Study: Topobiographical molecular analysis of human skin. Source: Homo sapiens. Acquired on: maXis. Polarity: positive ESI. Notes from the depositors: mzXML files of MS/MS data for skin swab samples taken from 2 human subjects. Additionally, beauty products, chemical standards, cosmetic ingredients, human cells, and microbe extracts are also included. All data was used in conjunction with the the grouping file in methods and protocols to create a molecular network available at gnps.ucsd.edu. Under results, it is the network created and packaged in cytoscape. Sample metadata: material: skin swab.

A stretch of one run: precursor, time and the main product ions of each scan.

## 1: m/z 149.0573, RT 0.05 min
105.032	48
106.037	9
129.938	8
130.964	8
132.004	6
143.027	6
146.024	6
149.059	100

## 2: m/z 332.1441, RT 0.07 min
105.032	17
106.037	4
149.059	100
150.062	11
237.018	3
258.094	3
294.973	3
305.075	3
315.118	8
316.123	4

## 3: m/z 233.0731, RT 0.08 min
105.032	49
137.061	53
178.999	55
181.100	49
187.949	51
188.981	55
207.138	72
207.971	49
209.063	100
209.963	49

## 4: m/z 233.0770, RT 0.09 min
105.034	18
140.986	9
146.968	8
193.017	9
204.079	8
208.054	8
209.062	14
215.023	8
217.109	10
233.076	100

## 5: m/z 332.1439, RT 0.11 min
105.033	18
106.039	3
149.059	100
150.062	8
151.064	3
225.148	5
248.031	4
311.068	4
315.119	11
317.748	3

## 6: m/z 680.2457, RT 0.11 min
125.094	4
205.884	4
314.094	4
336.346	6
337.101	45
338.107	11
339.118	7
365.136	100
366.137	30
597.320	4

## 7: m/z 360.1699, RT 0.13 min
105.032	41
106.035	3
163.074	100
164.078	19
306.171	3
326.217	3
331.228	4
341.246	3
343.148	5

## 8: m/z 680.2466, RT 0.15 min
336.984	6
337.104	74
338.106	15
344.153	5
364.988	5
365.133	100
366.136	19
440.897	5
553.027	7
567.412	5

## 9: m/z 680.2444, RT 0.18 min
119.088	5
337.104	54
337.236	5
338.112	11
365.064	5
365.135	100
366.137	19
367.145	8
502.482	6
526.047	5

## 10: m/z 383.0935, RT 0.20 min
105.035	5
149.057	12
248.049	5
279.219	5
297.229	7
301.096	5
325.048	5
331.214	6
356.258	8
381.109	100

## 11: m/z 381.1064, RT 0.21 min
143.015	3
200.043	20
203.052	100
204.055	8
209.046	3
221.065	4
263.061	4
290.075	18
335.031	5
381.106	50

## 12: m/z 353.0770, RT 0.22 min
110.975	10
203.053	21
220.033	15
264.075	62
265.020	14
272.061	30
283.030	17
287.003	10
332.992	13
353.081	100

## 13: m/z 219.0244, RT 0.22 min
98.974	6
105.035	4
106.037	3
119.019	5
170.030	4
182.026	6
191.038	15
200.044	41
209.047	17
219.026	100

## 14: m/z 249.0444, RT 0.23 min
113.008	6
129.002	10
143.017	13
147.014	6
155.016	9
173.027	9
177.022	10
189.023	18
207.036	6
249.045	100

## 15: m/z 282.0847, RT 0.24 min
155.019	7
156.044	6
173.027	6
183.050	20
185.028	6
192.055	100
193.055	27
264.072	5
273.077	6
282.084	12

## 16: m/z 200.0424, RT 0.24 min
98.974	16
127.040	20
145.050	19
161.028	14
163.060	40
164.058	17
180.087	48
191.039	80
198.093	18
200.043	100

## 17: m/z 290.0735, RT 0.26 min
110.973	4
137.017	4
146.023	4
158.995	5
191.037	12
200.043	100
201.006	4
201.050	17
209.048	14
290.076	27

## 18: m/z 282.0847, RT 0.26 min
155.018	11
173.029	12
183.048	23
185.029	12
192.055	100
193.055	27
201.061	9
264.076	10
273.081	9
282.083	18

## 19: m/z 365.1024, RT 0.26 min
185.064	6
193.050	5
203.052	6
227.038	6
264.072	5
273.079	23
274.083	11
275.067	5
290.075	7
365.107	100

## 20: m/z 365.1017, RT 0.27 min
183.050	5
185.035	4
192.054	5
200.041	5
203.052	6
273.079	15
274.084	6
290.070	9
363.069	6
365.103	100

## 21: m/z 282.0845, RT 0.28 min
104.069	8
183.047	15
192.054	100
193.056	21
200.045	13
209.050	7
262.127	17
264.071	7
280.138	14
282.085	12

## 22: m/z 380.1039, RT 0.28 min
191.039	4
200.042	7
203.052	100
290.074	14

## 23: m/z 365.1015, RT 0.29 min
161.033	8
200.045	8
203.050	8
264.073	5
272.062	7
273.079	16
290.070	5
349.153	6
363.065	10
365.105	100

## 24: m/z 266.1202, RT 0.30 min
116.066	13
122.071	18
145.050	16
177.047	11
192.054	15
230.100	14
248.111	93
249.119	16
264.069	18
266.123	100

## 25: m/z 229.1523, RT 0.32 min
105.033	6
130.049	5
142.085	12
149.058	11
167.070	5
177.055	6
184.108	5
209.044	5
227.092	8
229.153	100

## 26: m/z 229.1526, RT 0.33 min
105.034	5
137.059	5
142.085	4
149.060	5
167.065	5
168.069	4
184.093	5
194.078	6
200.048	4
229.154	100

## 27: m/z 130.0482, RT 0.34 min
100.135	3
110.010	3
112.032	3
112.086	19
114.053	3
115.089	4
119.017	4
123.094	4
128.107	5
130.049	100

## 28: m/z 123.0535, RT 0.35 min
74.882	4
92.002	4
93.042	4
96.083	4
102.020	4
106.024	7
106.064	4
107.070	5
121.038	10
123.054	100

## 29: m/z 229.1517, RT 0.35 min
98.973	7
105.032	13
130.047	7
142.082	17
145.103	7
149.060	13
176.040	6
208.026	6
211.091	7
229.154	100

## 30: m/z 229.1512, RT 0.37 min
105.034	11
142.085	13
149.059	20
167.068	21
177.053	13
209.079	12
211.097	12
227.088	30
227.144	17
229.153	100

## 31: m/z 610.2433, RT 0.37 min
120.911	6
136.062	50
166.064	6
211.065	6
217.010	6
267.105	6
268.102	100
269.103	39
365.133	9
427.010	9

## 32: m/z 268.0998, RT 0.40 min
119.032	6
131.038	4
136.061	90
137.044	5
137.066	8
166.041	4
166.064	4
232.146	4
251.039	5
268.103	100

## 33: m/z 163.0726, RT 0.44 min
105.033	20
106.035	10
107.036	6
117.055	8
120.084	6
126.064	6
127.041	17
143.074	10
161.061	16
163.074	100

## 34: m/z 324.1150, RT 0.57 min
132.082	8
150.067	12
192.076	100
193.081	21
261.118	7
267.265	16
283.258	10
285.277	16
289.112	6
303.280	10

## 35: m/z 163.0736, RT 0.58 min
99.041	8
105.035	18
106.033	13
119.942	8
120.080	30
129.056	8
142.016	8
143.113	7
145.089	7
163.075	100

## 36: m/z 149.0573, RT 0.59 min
105.033	42
106.039	7
107.049	8
108.076	10
113.058	7
131.069	15
131.088	7
132.003	11
139.098	9
149.058	100

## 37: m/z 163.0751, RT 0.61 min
101.025	6
105.033	49
105.067	6
106.035	7
120.080	11
129.090	7
133.032	7
139.984	8
143.963	7
163.074	100

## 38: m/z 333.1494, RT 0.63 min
105.032	16
106.038	5
137.023	4
149.058	100
150.061	18
233.083	3
315.121	4

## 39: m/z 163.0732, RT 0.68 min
100.016	4
105.034	38
117.055	4
122.975	5
127.041	7
127.073	16
128.086	7
145.050	5
151.050	4
163.075	100

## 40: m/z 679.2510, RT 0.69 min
206.052	5
337.103	57
338.104	19
339.134	6
353.070	5
365.135	100
366.137	28
367.144	9
398.083	4
580.114	4

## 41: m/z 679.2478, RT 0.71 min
163.087	4
183.037	4
188.042	4
191.986	5
337.104	38
338.108	10
365.135	100
366.139	21
367.145	6
448.019	4

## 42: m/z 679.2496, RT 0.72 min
105.032	6
165.081	5
201.105	5
337.105	57
338.103	27
339.110	5
365.135	100
366.137	22
443.063	5
560.646	6

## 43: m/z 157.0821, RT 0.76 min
109.102	13
113.058	11
137.023	22
139.033	10
139.076	8
141.054	19
141.090	9
155.034	17
155.103	10
157.083	100

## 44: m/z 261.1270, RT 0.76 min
123.087	51
124.079	56
139.988	51
174.989	56
189.079	56
192.053	54
207.138	100
233.165	65
247.064	65
252.105	60

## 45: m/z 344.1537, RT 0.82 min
105.033	60
114.046	7
115.055	9
129.054	9
142.099	9
163.074	100
164.079	18
165.084	8
185.009	7
223.135	8

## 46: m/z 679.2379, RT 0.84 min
215.020	4
337.102	46
338.107	6
365.135	100
366.139	21
366.238	5
367.141	6
504.136	4
586.013	5
632.132	4

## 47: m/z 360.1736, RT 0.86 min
105.033	37
106.036	4
163.074	100
164.078	16
181.046	6
227.115	4
228.973	4
245.068	3
249.077	4
293.101	4

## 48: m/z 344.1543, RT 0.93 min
105.033	52
106.039	14
158.091	8
163.075	100
164.078	28
185.074	7
211.093	10
257.095	8
301.134	9
315.014	8

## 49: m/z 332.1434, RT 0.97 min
105.032	15
149.059	100
150.061	11
157.084	5

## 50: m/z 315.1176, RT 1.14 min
105.034	37
106.036	8
127.078	6
131.974	6
149.059	100
150.064	17
232.037	6
236.070	6
285.019	8
287.058	6

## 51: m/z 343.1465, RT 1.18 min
105.032	62
106.036	17
157.081	9
163.074	100
164.079	10
211.093	6
224.954	6
240.012	7
260.007	6
313.091	6

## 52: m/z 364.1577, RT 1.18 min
143.039	18
157.086	17
163.075	30
167.071	100
180.085	18
233.069	23
236.064	16
245.090	19
301.130	23
345.105	17

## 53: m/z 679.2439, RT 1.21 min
327.885	5
337.104	100
338.107	15
340.111	4
365.134	77
366.137	21
367.145	6
369.115	6
385.014	5
399.003	5

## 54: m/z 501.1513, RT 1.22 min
156.061	9
167.067	17
184.080	10
261.103	15
337.105	9
340.056	10
365.136	100
366.136	41
369.112	9
501.151	22

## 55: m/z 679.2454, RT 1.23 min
105.036	5
146.017	6
237.021	6
239.012	5
294.048	5
337.104	65
338.108	8
365.135	100
366.137	38
367.153	5

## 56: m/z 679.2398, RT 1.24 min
209.077	4
295.202	4
316.003	4
337.103	47
338.110	9
339.107	7
365.134	100
366.139	25
369.113	5
651.275	5

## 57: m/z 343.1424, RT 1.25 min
105.033	44
106.039	8
163.044	5
163.074	100
164.073	18
179.065	5
227.163	6
271.146	5
301.020	5
325.101	5

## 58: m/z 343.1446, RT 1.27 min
105.033	49
106.037	9
157.008	6
157.078	6
163.074	100
164.080	24
165.082	6
183.096	14
193.045	6
213.123	7

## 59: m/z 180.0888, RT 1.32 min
100.034	20
107.084	25
118.045	10
143.106	100
144.112	17
150.081	10
157.046	10
169.051	10
171.084	46
180.090	66

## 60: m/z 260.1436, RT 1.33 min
108.093	11
125.094	14
127.072	11
143.107	26
171.086	26
180.090	100
199.059	20
217.077	13
242.021	19
243.031	17

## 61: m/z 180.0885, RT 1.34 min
95.970	15
111.011	14
125.095	18
141.958	35
143.107	100
144.109	22
159.969	25
162.081	16
171.084	87
180.090	57

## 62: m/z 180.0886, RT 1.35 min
97.971	7
113.963	8
125.093	15
126.099	8
130.027	8
143.106	100
144.109	11
168.093	8
171.085	66
180.091	51

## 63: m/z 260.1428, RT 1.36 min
114.055	7
143.105	27
171.085	24
180.089	100
199.064	18
217.073	21
243.031	14
250.101	8
250.133	7
260.142	12

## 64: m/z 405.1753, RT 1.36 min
129.020	15
141.018	15
163.073	19
191.061	13
199.061	37
235.086	13
245.068	100
246.073	19
263.076	46
359.171	30

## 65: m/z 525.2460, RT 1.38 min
105.030	11
183.094	11
212.005	7
238.057	8
300.100	7
337.100	11
347.138	14
365.136	100
366.137	37
367.136	14

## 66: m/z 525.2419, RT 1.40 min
148.151	7
185.058	7
225.070	7
274.990	7
337.099	9
364.142	7
365.134	100
366.137	31
367.144	11
370.050	7

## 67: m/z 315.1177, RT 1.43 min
105.032	44
106.039	5
111.045	6
149.058	100
150.062	16
172.071	6
180.086	5
225.061	5
297.042	6
313.171	5

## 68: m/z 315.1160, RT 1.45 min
105.033	21
106.036	7
112.989	7
149.059	100
150.063	12
167.064	7
183.095	9
198.052	7
278.183	7
297.104	7

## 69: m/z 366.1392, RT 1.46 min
139.089	10
159.035	11
183.095	12
184.101	12
270.092	10
274.093	12
277.092	12
313.186	10
359.241	12
366.139	100

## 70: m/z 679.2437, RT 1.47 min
142.064	6
337.102	59
338.108	12
365.135	100
366.140	26
367.147	7
368.147	6
447.005	7
491.089	6
566.541	6

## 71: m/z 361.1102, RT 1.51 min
105.034	30
125.022	5
140.047	20
141.051	7
155.070	7
163.075	100
164.079	7
199.059	49
200.060	6
203.055	5

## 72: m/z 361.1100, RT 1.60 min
105.033	72
125.022	17
140.045	36
155.069	26
163.074	100
164.077	19
181.049	16
187.091	7
199.059	42
200.057	9

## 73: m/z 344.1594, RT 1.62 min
105.032	39
106.035	14
163.075	100
164.078	15
165.078	6
181.086	6
182.089	6
197.118	7
256.073	7
296.970	6

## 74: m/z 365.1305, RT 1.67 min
145.046	3
181.083	7
210.090	3
211.094	3
219.124	3
243.099	3
319.071	3
325.205	3
363.027	3
365.135	100

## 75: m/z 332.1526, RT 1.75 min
105.032	16
106.038	8
109.968	4
143.001	5
149.059	100
150.062	10
151.036	5
152.949	4
183.024	4
198.035	5

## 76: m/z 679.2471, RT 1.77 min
137.031	5
250.948	5
274.116	6
281.082	5
337.103	43
338.108	13
365.134	100
366.132	29
592.165	5
606.122	5

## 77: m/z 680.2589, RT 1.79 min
319.053	5
337.104	46
338.106	10
339.113	7
365.135	100
366.139	21
368.140	7
511.097	5
630.134	5
663.104	7

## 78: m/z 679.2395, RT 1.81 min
133.029	6
337.104	65
338.109	19
365.133	100
366.138	29
367.129	8
372.087	6
402.119	6
477.100	8
560.500	6

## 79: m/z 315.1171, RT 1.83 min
105.033	21
108.018	5
141.018	6
149.059	100
150.060	14
159.103	5
176.943	6
275.075	6
281.216	6
291.024	6

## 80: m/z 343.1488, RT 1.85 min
105.034	49
149.057	4
163.036	7
163.074	100
164.077	15
183.095	9
252.108	4
285.050	4
305.066	4
341.263	4

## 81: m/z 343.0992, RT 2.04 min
105.032	33
153.053	7
155.068	8
163.074	100
164.078	16
181.049	76
182.051	15
193.046	8
199.056	13
325.093	16

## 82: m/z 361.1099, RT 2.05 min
105.033	31
108.021	11
153.053	11
163.075	100
164.078	11
181.049	81
182.053	18
199.061	15
325.089	24
343.102	17

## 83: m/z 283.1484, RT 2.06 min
171.099	9
206.200	8
219.009	8
237.073	8
238.014	9
247.013	8
247.243	9
251.081	8
265.023	8
283.150	100

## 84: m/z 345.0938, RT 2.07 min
105.033	83
106.035	17
163.075	100
164.077	29
165.020	15
165.056	18
181.047	18
193.047	57
327.083	20
345.094	16

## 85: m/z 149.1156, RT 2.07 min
98.977	46
105.033	100
113.091	34
116.057	44
119.048	56
130.024	46
138.001	32
139.023	34
140.021	42
147.025	42

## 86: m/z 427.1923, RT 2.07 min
119.085	12
135.080	14
145.070	10
165.090	15
225.072	26
229.119	12
247.133	21
265.142	100
266.144	13
425.289	12

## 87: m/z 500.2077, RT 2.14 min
137.059	100
138.063	13
179.071	11
181.064	10
261.069	9
281.079	7
285.111	9
301.079	14
303.123	32
304.126	13

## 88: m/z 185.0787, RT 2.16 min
95.013	13
97.064	12
110.035	12
125.060	34
127.036	10
139.039	13
153.054	100
154.060	32
170.055	25
185.080	82

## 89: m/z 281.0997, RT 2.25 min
127.039	28
149.022	19
153.054	14
185.014	17
185.079	19
191.068	15
220.070	15
235.098	22
263.091	100
281.101	17

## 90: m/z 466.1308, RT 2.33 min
124.039	67
181.049	100
250.070	70
251.073	15
251.126	24
268.081	72
269.085	12
430.114	15
448.125	13
466.134	93

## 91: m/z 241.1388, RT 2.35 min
105.031	14
121.102	14
166.059	11
167.067	9
179.025	12
181.087	11
192.049	10
207.137	12
239.089	10
241.140	100

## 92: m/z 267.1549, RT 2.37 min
104.060	28
110.104	33
178.077	31
180.072	31
193.991	30
220.094	34
226.133	36
249.148	36
265.141	63
267.154	100

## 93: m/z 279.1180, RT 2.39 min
149.027	20
157.098	12
192.057	11
218.125	9
232.064	9
235.109	8
243.160	12
270.102	9
277.031	9
279.119	100

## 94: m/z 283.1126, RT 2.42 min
105.065	16
115.053	18
163.075	18
193.088	15
210.085	16
211.094	33
228.135	15
265.138	39
281.136	81
283.114	100

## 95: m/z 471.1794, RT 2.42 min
133.066	4
155.069	6
185.041	4
205.053	4
214.117	4
225.076	7
243.082	14
277.114	4
363.133	5
471.181	100

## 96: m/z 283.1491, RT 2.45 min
131.078	4
163.080	5
165.068	3
209.078	3
229.121	3
265.140	18
266.147	4
281.100	3
281.132	14
283.151	100

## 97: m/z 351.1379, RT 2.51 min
123.043	9
151.093	9
155.086	8
165.056	8
179.067	12
193.097	9
219.018	8
253.144	8
349.242	14
351.140	100

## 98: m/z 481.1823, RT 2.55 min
137.059	100
239.068	9
283.093	9
285.115	9
297.114	17
315.121	47
316.124	27
337.105	18
421.154	13
451.171	10

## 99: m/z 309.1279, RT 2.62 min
140.085	7
181.049	9
206.109	7
234.085	10
235.106	7
258.144	7
266.086	10
293.129	11
307.113	9
309.131	100

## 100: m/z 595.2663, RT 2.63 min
137.059	20
163.074	27
181.047	16
307.119	24
309.132	29
311.143	19
337.101	21
365.138	42
366.144	17
593.185	100

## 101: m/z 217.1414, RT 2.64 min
95.084	13
97.102	16
113.096	17
125.095	14
131.105	13
141.091	14
199.095	13
205.091	17
209.034	12
217.142	100

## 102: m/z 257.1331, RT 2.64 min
99.041	14
115.053	15
137.136	9
145.063	9
163.073	30
223.096	11
223.125	12
237.113	10
255.121	13
257.135	100

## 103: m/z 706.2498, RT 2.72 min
155.067	16
181.049	100
185.077	22
283.140	13
343.099	38
344.103	14
365.135	99
366.140	15
507.172	14
529.175	12

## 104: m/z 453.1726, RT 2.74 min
140.046	28
141.049	20
181.049	100
182.053	25
199.066	16
209.082	34
225.077	16
227.091	95
325.090	35
343.105	39

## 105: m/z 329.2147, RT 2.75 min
105.034	10
125.063	3
149.059	24
155.104	7
158.092	6
175.118	6
294.179	3
295.165	3
312.189	4
329.218	100

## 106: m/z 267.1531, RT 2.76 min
135.079	5
141.089	3
189.123	3
193.092	4
197.077	4
209.121	4
231.134	4
265.102	8
265.140	15
267.156	100

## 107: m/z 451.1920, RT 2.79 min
147.043	16
167.068	22
181.087	16
229.104	19
301.102	13
329.139	29
347.148	100
348.155	23
421.184	54
422.187	16

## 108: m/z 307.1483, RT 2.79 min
127.078	9
150.985	9
181.046	20
234.159	9
241.048	9
249.096	8
250.743	9
265.141	16
289.138	17
307.150	100

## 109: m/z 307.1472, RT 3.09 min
105.038	5
106.068	4
127.040	5
143.091	4
158.109	4
163.081	5
193.140	6
289.143	6
305.137	13
307.150	100

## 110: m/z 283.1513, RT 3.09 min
107.049	31
108.052	16
133.061	27
147.077	21
155.104	18
165.085	20
183.099	50
187.110	17
281.154	25
283.150	100

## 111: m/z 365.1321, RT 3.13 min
105.067	6
141.084	5
153.060	5
155.027	4
167.070	6
167.108	6
169.046	7
211.091	4
301.118	6
365.135	100

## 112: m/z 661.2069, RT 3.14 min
151.039	13
177.053	16
181.048	100
199.061	13
301.105	14
302.112	13
319.115	41
343.103	22
344.104	15
365.135	11

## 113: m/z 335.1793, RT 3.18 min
106.037	8
113.027	8
149.059	13
150.060	13
153.084	9
197.152	9
232.125	8
257.137	10
333.204	10
335.182	100

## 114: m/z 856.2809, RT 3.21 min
181.049	100
185.077	15
266.131	12
271.064	18
325.087	14
327.180	15
343.097	24
546.153	17
549.145	19
598.146	14

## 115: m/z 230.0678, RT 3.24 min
105.033	40
106.036	4
149.059	100
150.061	25
161.995	4
179.001	7
211.095	56
212.099	11
213.098	6
230.069	29

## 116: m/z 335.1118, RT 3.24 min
137.096	48
149.056	100
160.989	98
230.071	95
238.106	48
298.205	69
320.105	52
333.138	64
333.167	93
333.214	60

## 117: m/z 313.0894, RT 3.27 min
105.033	30
127.112	10
149.059	100
150.061	12
151.037	26
152.038	17
191.080	9
209.116	11
259.210	11
311.164	13

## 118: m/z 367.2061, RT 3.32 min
183.098	8
243.097	7
251.122	49
291.159	10
309.166	17
310.165	17
329.169	7
365.134	100
365.194	28
367.208	94
